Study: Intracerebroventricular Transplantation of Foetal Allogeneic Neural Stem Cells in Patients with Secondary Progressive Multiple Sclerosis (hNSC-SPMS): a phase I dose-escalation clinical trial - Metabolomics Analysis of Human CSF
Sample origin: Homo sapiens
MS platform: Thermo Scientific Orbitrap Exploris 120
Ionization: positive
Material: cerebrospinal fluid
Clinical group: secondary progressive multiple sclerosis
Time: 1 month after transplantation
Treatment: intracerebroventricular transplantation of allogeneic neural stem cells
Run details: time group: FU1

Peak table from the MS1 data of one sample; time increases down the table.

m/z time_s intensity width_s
725.4665 123 2.5e5 2
545.3761 123 1.7e5 1
311.1828 123 1.5e5 2
609.3815 123 1.3e5 4
720.5108 123 1.2e5 1
546.6931 123 1.2e5 1
422.7654 123 1.2e5 2
447.2932 123 1.2e5 1
548.6794 123 1.1e5 1
561.8525 123 1.1e5 2
407.8475 123 1.0e5 8
669.9604 123 1.0e5 1
656.9132 123 9.7e4 2
265.1409 123 9.4e4 2
227.1642 123 9.1e5 1
510.8364 123 7.1e5 2
513.3141 123 6.6e5 2
209.1536 123 4.3e5 1
649.9233 123 3.3e5 2
505.2986 123 3.1e5 2
652.4007 123 2.9e5 2
502.3232 123 2.5e5 2
500.3434 123 2.0e5 2
374.2275 123 1.8e5 1
499.8455 123 1.8e5 1
647.4456 123 1.8e5 2
491.3318 123 1.6e5 1
539.8395 123 1.5e5 2
533.6695 123 1.4e5 2
619.3969 123 1.3e5 2
641.4081 123 1.0e5 1
236.1621 123 9.4e4 1
638.9323 123 8.4e4 1
538.1450 124 8.5e5 7
488.8233 124 8.1e5 1
491.3013 124 6.3e5 2
627.9099 124 4.4e5 2
486.3456 124 3.4e5 2
630.3877 124 2.8e5 2
480.3100 124 2.4e5 2
560.4006 124 2.4e5 2
681.4398 124 2.4e5 2
477.8322 124 2.2e5 1
625.4321 124 2.1e5 1
565.3552 124 2.0e5 2
518.9938 124 1.6e5 1
469.3191 124 1.5e5 1
676.4845 124 1.5e5 1
501.3508 124 1.5e5 3
532.0174 124 1.3e5 2
393.3302 124 1.0e5 7
595.7257 124 9.7e4 1
343.2857 124 8.7e4 3
436.7829 124 8.4e4 2
183.9884 124 8.1e4 1
228.2686 124 8.4e5 2
521.1184 124 4.5e5 6
461.2723 124 4.5e5 1
375.2118 124 4.4e5 2
516.3744 124 4.0e5 2
521.3299 124 3.7e5 2
608.3746 124 3.5e5 2
603.4191 124 2.3e5 2
456.3166 124 2.1e5 1
506.3054 124 1.9e5 4
504.3183 124 1.8e5 2
517.8260 124 1.7e5 2
443.1993 124 1.7e5 1
502.6666 124 1.6e5 1
517.3420 124 1.4e5 1
632.4584 124 1.4e5 1
498.2906 124 1.3e5 2
90.0084 124 1.3e5 2
520.3038 124 1.2e5 2
515.3485 124 1.2e5 2
634.8998 124 1.1e5 2
406.8396 124 1.1e5 8
597.0429 124 9.5e4 1
739.4459 124 8.5e4 2
313.2374 124 8.6e5 1
158.1539 124 7.9e5 1
466.8100 124 7.2e5 2
472.3481 124 6.8e5 2
477.3036 124 6.8e5 2
469.2878 124 6.1e5 2
605.8969 124 5.7e5 2
387.2742 124 3.3e5 2
302.3053 124 3.3e5 1
213.6005 124 3.2e5 2
458.2968 124 2.7e5 2
464.3324 124 2.7e5 2
637.4136 124 2.5e5 2
495.8128 124 2.4e5 2
113.0711 124 2.1e5 2
398.3407 124 1.8e5 7
455.8190 124 1.7e5 1
533.3305 124 1.6e5 1
575.3710 124 1.5e5 2
407.3462 124 1.5e5 7
447.3056 124 1.3e5 1
528.3743 124 1.2e5 1
582.3681 124 1.2e5 1
479.3378 124 1.2e5 3
411.2458 124 1.1e5 3
511.1868 124 1.1e5 1
277.2162 124 9.1e4 1
493.3350 124 8.2e4 1
405.2847 124 9.9e5 1
339.0542 124 9.5e5 2
444.7970 124 6.8e5 2
583.8837 124 5.7e5 2
447.2747 124 5.2e5 1
206.5126 124 4.7e5 1
417.2460 124 3.7e5 2
442.3192 124 2.8e5 1
581.4058 124 2.7e5 2
258.2792 124 2.2e5 1
473.7996 124 2.1e5 2
340.0532 124 1.9e5 1
408.7681 124 1.9e5 2
722.9704 124 1.6e5 1
566.0402 124 1.6e5 1
695.4193 124 1.4e5 2
567.6921 124 1.3e5 2
482.3170 124 1.3e5 4
341.0511 124 1.3e5 2
412.2903 124 1.3e5 1
590.8738 124 1.3e5 2
235.1304 124 1.2e5 2
660.4144 124 1.1e5 2
322.0778 124 8.5e4 2
486.3283 124 8.1e4 1
433.2773 125 9.9e5 2
428.3218 125 9.6e5 2
561.8704 125 6.1e5 1
586.3614 125 3.8e5 2
361.0362 125 3.0e5 2
559.3927 125 2.5e5 2
700.9574 125 2.2e5 1
436.2836 125 1.9e5 2
489.3042 125 1.8e5 1
924.2707 125 1.6e5 6
484.3483 125 1.6e5 1
476.2775 125 1.5e5 2
703.4352 125 1.5e5 1
474.9674 125 1.4e5 1
646.4382 125 1.3e5 1
572.8923 125 1.3e5 1
593.3875 125 1.3e5 1
411.2954 125 1.2e5 1
523.1147 125 1.2e5 6
476.6194 125 1.1e5 1
698.4792 125 1.1e5 2
553.8568 125 1.1e5 2
612.8867 125 9.9e4 2
569.3625 125 9.4e4 2
442.3015 125 9.0e4 1
425.2615 125 5.4e5 1
543.1004 125 5.1e5 6
564.3480 125 4.5e5 2
422.7838 125 3.7e5 2
678.9440 125 3.0e5 2
414.2700 125 2.7e5 2
373.2197 125 2.1e5 1
681.4220 125 2.1e5 2
454.2643 125 1.9e5 2
553.0168 125 1.8e5 2
406.3380 125 1.8e5 7
161.0812 125 1.8e5 2
651.3926 125 1.8e5 2
386.7550 125 1.6e5 2
550.8797 125 1.5e5 1
398.8423 125 1.1e5 7
397.8344 125 1.1e5 6
571.3378 125 9.9e4 2
569.3441 125 8.8e4 1
384.2957 125 8.5e5 1
539.8574 125 6.3e5 2
542.3352 125 4.7e5 2
537.3796 125 2.7e5 1
536.6895 125 2.1e5 1
451.7864 125 2.0e5 2
503.8287 125 2.0e5 2
367.2691 125 2.0e5 1
445.2774 125 1.9e5 1
538.3421 125 1.9e5 1
440.3220 125 1.7e5 1
551.3648 125 1.5e5 1
711.4507 125 1.4e5 2
706.4955 125 1.2e5 3
509.8304 125 1.2e5 2
676.4662 125 1.1e5 1
631.4011 125 8.4e4 1
633.1506 126 4.0e5 15
340.2694 126 3.4e5 2
656.9309 126 3.2e5 2
659.4087 126 2.3e5 2
359.2041 126 2.2e5 1
607.3665 126 2.2e5 2
546.8472 126 2.0e5 2
